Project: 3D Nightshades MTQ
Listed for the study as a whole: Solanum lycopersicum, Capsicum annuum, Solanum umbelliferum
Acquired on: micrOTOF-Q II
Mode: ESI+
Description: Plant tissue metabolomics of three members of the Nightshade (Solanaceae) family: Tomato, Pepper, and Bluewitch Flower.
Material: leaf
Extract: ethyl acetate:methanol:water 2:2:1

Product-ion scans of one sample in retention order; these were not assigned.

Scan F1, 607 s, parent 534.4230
95.085 <47>
105.072 <40>
119.088 <56>
121.102 <63>
123.118 <36>
131.086 <37>
133.102 <66>
143.087 <35>
145.100 <100>
157.104 <70>
159.121 <34>
171.115 <48>
183.118 <35>
194.109 <34>
195.114 <49>
197.132 <78>
208.123 <35>
209.133 <65>
235.147 <37>
247.149 <42>
251.174 <53>
275.177 <42>

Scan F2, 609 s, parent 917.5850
225.141 <2>
501.226 <2>
503.236 <3>
515.206 <2>
519.232 <3>
531.235 <2>
533.216 <3>
534.231 <3>
535.234 <2>
546.226 <18>
547.233 <76>
548.236 <25>
549.242 <7>
551.228 <3>
575.228 <11>
576.230 <4>
578.232 <2>
606.249 <31>
607.255 <100>
608.258 <33>
609.261 <7>

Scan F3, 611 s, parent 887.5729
459.220 <5>
460.227 <3>
461.233 <2>
473.233 <3>
487.247 <2>
515.243 <5>
516.249 <2>
517.260 <2>
533.256 <4>
547.260 <2>
549.249 <2>
575.265 <9>
576.268 <3>
593.277 <7>
594.280 <3>
608.260 <2>
609.268 <3>
827.552 <12>
828.552 <7>
829.557 <2>
869.557 <2>
887.574 <100>

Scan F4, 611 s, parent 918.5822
270.137 <6>
475.238 <4>
502.233 <4>
503.226 <13>
529.221 <4>
532.240 <3>
534.244 <5>
535.214 <4>
546.229 <17>
547.231 <60>
548.236 <25>
549.233 <9>
551.252 <4>
557.207 <5>
565.253 <4>
575.227 <14>
576.229 <6>
578.273 <4>
606.248 <42>
607.256 <100>
608.255 <35>
609.252 <11>

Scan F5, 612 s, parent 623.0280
227.930 <14>
245.938 <13>
247.938 <9>
267.953 <9>
269.945 <10>
287.948 <13>
289.952 <13>
290.935 <10>
331.956 <18>
393.971 <21>
395.958 <8>
413.978 <22>
415.979 <16>
433.975 <9>
455.986 <22>
475.989 <31>
477.987 <48>
540.008 <100>
541.007 <18>
558.019 <22>
559.011 <10>
623.034 <98>

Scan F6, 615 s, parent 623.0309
125.995 <7>
204.973 <7>
246.924 <7>
287.948 <10>
289.949 <14>
291.934 <8>
309.950 <12>
311.949 <7>
331.957 <18>
351.961 <11>
391.973 <7>
393.968 <15>
413.979 <11>
415.982 <15>
455.991 <19>
457.978 <11>
475.994 <21>
477.989 <30>
540.008 <100>
541.006 <15>
558.019 <37>
623.031 <85>

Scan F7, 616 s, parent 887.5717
459.222 <4>
460.223 <2>
461.234 <2>
473.234 <2>
515.244 <5>
533.256 <6>
534.256 <3>
547.267 <2>
575.265 <9>
576.263 <2>
592.271 <3>
593.276 <19>
594.278 <8>
609.267 <3>
809.538 <2>
825.530 <3>
826.535 <2>
827.548 <11>
828.550 <7>
855.542 <2>
885.551 <12>
887.571 <100>

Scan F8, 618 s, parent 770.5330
95.085 <13>
107.095 <9>
109.094 <6>
113.000 <6>
119.092 <7>
123.115 <6>
193.174 <6>
195.006 <7>
203.104 <5>
263.231 <17>
271.164 <7>
313.271 <15>
337.285 <9>
338.277 <8>
349.199 <28>
573.481 <7>
575.502 <100>
576.507 <40>
577.509 <43>
597.499 <6>
599.497 <4>
601.515 <8>

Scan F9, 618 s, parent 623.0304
229.921 <10>
274.929 <10>
287.949 <9>
289.945 <10>
290.935 <10>
309.950 <9>
311.948 <12>
331.957 <19>
349.970 <11>
351.961 <15>
391.982 <9>
393.972 <32>
413.978 <24>
415.974 <13>
455.985 <17>
475.994 <13>
477.987 <36>
540.008 <100>
541.006 <21>
558.017 <28>
559.029 <12>
623.033 <85>

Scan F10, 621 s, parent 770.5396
95.086 <23>
109.103 <15>
113.001 <6>
161.131 <7>
169.027 <22>
184.072 <6>
239.241 <6>
263.245 <6>
264.240 <10>
313.269 <13>
314.278 <10>
319.257 <8>
337.276 <11>
575.506 <100>
576.505 <64>
577.507 <22>
599.496 <11>
600.520 <7>
601.531 <10>
602.512 <6>
604.540 <6>
657.454 <7>

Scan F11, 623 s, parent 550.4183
123.122 <37>
143.095 <25>
151.109 <48>
197.136 <50>
208.118 <24>
209.133 <37>
217.167 <65>
218.165 <30>
231.177 <27>
257.190 <41>
270.199 <35>
277.195 <28>
281.193 <100>
282.190 <31>
283.205 <64>
298.346 <55>
347.237 <33>
359.239 <36>
373.258 <24>
443.319 <37>
458.357 <52>
459.366 <48>

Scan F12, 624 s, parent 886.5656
459.220 <9>
460.228 <5>
461.232 <3>
473.233 <7>
474.235 <2>
487.247 <5>
488.249 <2>
515.243 <13>
516.250 <4>
547.261 <4>
548.256 <2>
575.265 <14>
576.268 <6>
593.275 <5>
594.287 <2>
607.257 <3>
608.259 <3>
609.269 <3>
825.534 <21>
826.542 <11>
827.548 <4>
886.561 <100>
